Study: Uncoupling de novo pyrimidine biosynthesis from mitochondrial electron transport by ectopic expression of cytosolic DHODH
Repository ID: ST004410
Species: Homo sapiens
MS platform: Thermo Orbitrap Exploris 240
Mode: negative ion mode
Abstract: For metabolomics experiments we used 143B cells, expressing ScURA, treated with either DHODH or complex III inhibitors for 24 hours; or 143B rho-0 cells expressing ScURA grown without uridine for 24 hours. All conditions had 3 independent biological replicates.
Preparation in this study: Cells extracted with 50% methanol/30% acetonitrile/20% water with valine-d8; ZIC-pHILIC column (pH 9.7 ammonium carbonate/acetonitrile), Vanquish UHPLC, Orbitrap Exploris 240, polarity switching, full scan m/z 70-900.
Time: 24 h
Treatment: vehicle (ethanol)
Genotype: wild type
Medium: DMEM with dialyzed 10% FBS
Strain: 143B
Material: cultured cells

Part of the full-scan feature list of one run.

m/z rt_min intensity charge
129.056 1.55 3.0e7 1
454.111 1.56 5.9e6 -
226.552 1.56 2.3e6 -
283.119 1.56 2.1e6 -
60.993 1.58 4.2e8 -
62.997 1.58 5.3e6 -
60.993 1.61 4.1e8 -
307.112 1.61 2.4e6 1
60.993 1.63 4.1e8 -
60.993 1.64 4.1e8 1
218.103 1.64 2.3e6 -
60.993 1.67 4.3e8 1
218.103 1.70 9.3e6 -
353.048 1.70 5.6e6 1
60.993 1.76 4.2e8 1
61.996 1.81 7.1e6 -
60.993 1.86 4.2e8 -
75.009 1.89 1.5e7 -
75.009 1.92 4.5e7 -
166.054 1.92 2.3e6 -
60.993 1.95 3.9e8 -
61.997 2.06 5.5e6 -
75.009 2.08 8.1e7 -
60.993 2.11 3.4e8 -
75.009 2.14 7.3e7 1
60.992 2.14 3.2e6 -
60.993 2.16 2.7e6 -
75.009 2.17 6.9e7 1
75.009 2.20 7.9e7 1
60.993 2.22 3.6e8 -
60.993 2.28 3.5e8 -
60.993 2.31 3.7e8 -
353.048 2.39 3.9e7 1
371.059 2.39 4.9e6 -
237.124 2.39 2.8e6 1
513.155 2.39 2.6e6 -
190.054 2.39 2.5e6 -
60.993 2.42 4.1e8 -
454.111 2.42 6.0e6 1
226.552 2.42 4.0e6 2
